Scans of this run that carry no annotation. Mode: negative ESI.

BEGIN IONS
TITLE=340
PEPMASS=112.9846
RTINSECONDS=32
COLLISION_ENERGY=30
68.9946 100
112.9845 7
END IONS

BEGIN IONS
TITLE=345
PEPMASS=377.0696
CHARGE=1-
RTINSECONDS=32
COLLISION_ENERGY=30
297.1131 100
377.0699 94
END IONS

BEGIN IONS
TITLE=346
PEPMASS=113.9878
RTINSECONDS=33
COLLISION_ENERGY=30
68.9947 100
69.9980 94
113.9879 13
END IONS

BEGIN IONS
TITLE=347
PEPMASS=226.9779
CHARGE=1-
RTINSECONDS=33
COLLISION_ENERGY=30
68.9946 27
112.9846 100
END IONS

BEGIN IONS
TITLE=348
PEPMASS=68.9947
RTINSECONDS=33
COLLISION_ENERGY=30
60.5446 2
68.9947 100
END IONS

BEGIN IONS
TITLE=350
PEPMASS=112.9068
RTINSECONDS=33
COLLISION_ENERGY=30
68.9947 100
END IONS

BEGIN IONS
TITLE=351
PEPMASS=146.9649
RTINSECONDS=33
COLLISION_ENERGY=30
61.9872 100
END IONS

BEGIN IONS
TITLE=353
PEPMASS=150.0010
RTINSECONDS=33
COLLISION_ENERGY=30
150.0009 100
END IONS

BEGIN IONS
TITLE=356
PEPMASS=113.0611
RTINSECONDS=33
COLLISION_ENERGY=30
68.9947 100
END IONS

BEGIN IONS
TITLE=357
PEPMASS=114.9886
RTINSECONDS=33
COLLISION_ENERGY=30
68.9947 100
114.9887 8
END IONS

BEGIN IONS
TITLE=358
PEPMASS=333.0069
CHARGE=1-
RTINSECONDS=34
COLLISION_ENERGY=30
253.0503 100
333.0072 4
END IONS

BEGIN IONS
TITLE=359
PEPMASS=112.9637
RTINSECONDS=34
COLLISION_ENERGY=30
68.9946 100
END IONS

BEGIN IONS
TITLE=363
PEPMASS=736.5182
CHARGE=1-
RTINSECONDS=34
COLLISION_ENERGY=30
78.9579 1
152.9951 3
253.2172 1
255.2328 2
279.2326 28
280.2360 3
303.2332 3
304.2362 1
305.2483 5
736.5196 100
END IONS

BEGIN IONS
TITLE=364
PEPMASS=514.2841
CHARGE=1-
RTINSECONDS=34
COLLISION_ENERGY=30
514.2839 100
END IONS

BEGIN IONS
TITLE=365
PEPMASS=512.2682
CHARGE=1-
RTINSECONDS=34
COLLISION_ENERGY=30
512.2683 100
END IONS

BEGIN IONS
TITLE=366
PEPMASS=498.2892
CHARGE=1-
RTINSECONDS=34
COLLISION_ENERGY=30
498.2894 100
END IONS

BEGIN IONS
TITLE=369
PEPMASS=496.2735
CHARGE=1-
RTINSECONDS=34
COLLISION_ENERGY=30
226.8917 1
496.2738 100
END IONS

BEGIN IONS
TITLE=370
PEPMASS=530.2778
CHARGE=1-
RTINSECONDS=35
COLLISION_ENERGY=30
61.9873 2
68.9946 2
96.9593 1
112.9846 9
122.9747 13
130.0863 1
166.0169 1
185.9721 1
226.0570 1
226.8783 1
301.2170 1
302.2203 1
356.4267 1
416.2230 1
455.8068 1
487.3075 1
495.6682 1
512.2694 1
530.2803 100
END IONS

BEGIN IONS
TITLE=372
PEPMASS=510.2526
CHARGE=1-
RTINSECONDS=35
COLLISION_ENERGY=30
50.0538 1
85.8840 1
96.9549 1
152.9944 2
184.8283 1
210.0135 1
226.9904 2
227.0021 2
281.2484 4
282.2517 9
300.0567 3
510.2525 100
END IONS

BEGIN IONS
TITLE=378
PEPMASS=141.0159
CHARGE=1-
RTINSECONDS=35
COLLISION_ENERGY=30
59.0127 100
END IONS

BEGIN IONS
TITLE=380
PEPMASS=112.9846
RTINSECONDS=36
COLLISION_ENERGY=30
68.9947 100
112.9845 6
END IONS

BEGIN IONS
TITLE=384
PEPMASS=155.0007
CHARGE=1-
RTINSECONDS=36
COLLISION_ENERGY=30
59.0127 100
60.9860 13
68.9946 9
112.9845 37
END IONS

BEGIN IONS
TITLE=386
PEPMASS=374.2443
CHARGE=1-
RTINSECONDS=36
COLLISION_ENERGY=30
373.7764 1
374.2446 100
END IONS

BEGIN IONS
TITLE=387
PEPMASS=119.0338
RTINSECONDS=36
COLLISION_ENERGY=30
59.0128 100
90.0183 22
END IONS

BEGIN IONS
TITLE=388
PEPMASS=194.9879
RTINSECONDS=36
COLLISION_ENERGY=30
68.9947 22
101.0010 35
112.9846 100
END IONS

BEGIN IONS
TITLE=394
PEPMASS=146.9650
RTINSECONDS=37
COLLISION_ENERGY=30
57.9745 11
61.9872 100
END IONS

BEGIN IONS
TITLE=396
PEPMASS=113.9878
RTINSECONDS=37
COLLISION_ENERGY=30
68.9947 100
69.9980 94
113.9879 16
END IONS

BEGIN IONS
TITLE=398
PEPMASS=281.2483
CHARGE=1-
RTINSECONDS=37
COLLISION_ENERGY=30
280.9432 1
281.2485 100
END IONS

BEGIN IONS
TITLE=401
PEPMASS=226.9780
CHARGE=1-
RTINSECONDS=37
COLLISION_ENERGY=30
68.9946 25
112.9845 100
END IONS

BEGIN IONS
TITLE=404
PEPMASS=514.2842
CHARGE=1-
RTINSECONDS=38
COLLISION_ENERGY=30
514.2841 100
END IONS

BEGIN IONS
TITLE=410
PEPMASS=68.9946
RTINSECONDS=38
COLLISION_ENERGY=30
51.0058 4
51.7161 1
53.6577 1
58.7838 1
68.9947 100
END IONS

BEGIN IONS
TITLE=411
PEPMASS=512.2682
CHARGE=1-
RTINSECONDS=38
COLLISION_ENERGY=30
512.2686 100
END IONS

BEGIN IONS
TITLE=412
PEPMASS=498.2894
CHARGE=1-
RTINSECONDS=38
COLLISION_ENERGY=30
415.8326 1
498.2894 100
END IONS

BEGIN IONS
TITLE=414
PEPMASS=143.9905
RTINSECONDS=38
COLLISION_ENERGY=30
61.9872 100
END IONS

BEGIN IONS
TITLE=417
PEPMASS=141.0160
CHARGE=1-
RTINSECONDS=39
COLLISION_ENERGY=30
59.0127 100
141.0198 5
END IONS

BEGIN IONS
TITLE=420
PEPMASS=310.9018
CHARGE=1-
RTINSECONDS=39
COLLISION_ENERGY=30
274.8809 100
292.8914 56
END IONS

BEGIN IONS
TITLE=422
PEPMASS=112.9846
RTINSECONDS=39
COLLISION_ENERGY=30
68.9946 100
112.9845 8
END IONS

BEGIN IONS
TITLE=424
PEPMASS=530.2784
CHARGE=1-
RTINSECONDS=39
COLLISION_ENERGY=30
116.9842 2
122.9747 5
124.9323 1
201.1354 2
226.8722 2
226.8874 3
273.9842 2
300.0579 3
428.6941 2
448.8214 2
530.2795 100
END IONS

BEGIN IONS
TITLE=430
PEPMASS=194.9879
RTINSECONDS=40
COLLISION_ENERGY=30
68.9946 22
101.0010 34
112.9846 100
176.9285 11
END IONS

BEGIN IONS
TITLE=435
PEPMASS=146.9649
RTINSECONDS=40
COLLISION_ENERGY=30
61.9872 100
END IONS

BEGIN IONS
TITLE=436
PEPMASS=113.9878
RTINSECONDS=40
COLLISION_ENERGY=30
68.9946 100
69.9980 91
113.9879 12
END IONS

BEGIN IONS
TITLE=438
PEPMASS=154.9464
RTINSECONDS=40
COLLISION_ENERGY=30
59.0127 100
60.9860 5
112.9846 14
154.9465 40
END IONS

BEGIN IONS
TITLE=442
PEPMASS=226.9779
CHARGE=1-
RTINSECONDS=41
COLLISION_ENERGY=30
68.9946 24
112.9846 100
END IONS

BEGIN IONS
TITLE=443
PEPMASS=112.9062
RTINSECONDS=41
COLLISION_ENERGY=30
68.9947 100
END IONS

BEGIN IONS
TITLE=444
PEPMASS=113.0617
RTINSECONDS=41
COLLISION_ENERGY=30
68.9947 100
END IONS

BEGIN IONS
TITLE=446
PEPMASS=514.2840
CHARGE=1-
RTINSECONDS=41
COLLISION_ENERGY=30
513.5255 1
514.2843 100
END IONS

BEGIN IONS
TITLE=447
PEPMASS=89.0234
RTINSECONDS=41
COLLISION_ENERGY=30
60.9920 1
71.0127 2
87.0077 2
89.0234 100
END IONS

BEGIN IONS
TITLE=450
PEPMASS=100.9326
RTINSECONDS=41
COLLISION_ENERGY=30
59.0127 21
100.9327 100
END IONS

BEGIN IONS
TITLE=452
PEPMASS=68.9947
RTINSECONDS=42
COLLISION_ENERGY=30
50.1156 2
50.5466 1
52.8763 1
59.9244 1
63.0623 2
66.4134 1
68.9947 100
END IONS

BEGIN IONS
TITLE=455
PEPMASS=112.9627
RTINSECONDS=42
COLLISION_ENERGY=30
68.9947 100
END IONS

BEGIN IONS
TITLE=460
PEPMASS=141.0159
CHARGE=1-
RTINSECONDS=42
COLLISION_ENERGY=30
59.0127 100
141.0198 17
END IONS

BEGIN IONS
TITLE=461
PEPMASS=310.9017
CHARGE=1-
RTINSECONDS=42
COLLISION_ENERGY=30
274.8808 100
292.8914 56
END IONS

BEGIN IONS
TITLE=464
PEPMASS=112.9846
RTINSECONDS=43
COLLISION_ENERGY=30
68.9947 100
112.9847 8
END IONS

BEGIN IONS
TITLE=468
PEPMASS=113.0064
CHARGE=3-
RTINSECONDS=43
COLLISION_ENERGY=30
68.9946 100
END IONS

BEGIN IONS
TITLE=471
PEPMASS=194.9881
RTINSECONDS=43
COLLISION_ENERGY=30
68.9946 22
101.0010 33
112.9845 100
176.9285 14
END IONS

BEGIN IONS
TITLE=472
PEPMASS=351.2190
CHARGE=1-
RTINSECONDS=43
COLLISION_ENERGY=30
79.9563 28
80.9640 7
96.9591 8
121.0284 8
255.2327 100
256.0738 5
268.9226 6
269.0454 17
269.2119 13
271.0620 35
271.0973 79
271.1334 21
274.8806 10
292.8912 9
332.8444 6
336.0301 5
351.2178 68
END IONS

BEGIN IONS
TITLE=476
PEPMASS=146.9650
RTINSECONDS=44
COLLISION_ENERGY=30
61.9872 100
END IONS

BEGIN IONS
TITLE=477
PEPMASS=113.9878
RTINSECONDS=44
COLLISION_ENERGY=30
68.9946 100
69.9980 99
113.9879 17
END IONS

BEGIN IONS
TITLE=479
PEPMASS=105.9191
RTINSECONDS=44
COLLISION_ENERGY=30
105.9191 100
END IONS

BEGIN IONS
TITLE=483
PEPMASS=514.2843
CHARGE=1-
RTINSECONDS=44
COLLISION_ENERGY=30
514.2841 100
END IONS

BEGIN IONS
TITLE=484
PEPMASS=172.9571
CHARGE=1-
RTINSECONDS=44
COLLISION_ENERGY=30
154.9465 100
172.9571 14
END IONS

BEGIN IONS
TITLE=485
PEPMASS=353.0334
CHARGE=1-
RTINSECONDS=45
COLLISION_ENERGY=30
273.0768 100
353.0333 5
END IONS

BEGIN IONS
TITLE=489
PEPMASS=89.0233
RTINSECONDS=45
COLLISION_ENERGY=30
60.9919 1
71.0127 2
87.0077 2
89.0233 100
END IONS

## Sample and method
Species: Mus musculus
MS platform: Thermo Q Exactive HF-X Orbitrap
Study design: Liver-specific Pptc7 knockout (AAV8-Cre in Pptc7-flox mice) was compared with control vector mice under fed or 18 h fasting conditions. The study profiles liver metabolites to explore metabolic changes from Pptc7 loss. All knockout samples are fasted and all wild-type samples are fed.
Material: Liver
Treatment: fed (control)
Extract: acetonitrile/methanol/water 4/4/2
Genotype: wild type
Method: HILIC negative mode
Project: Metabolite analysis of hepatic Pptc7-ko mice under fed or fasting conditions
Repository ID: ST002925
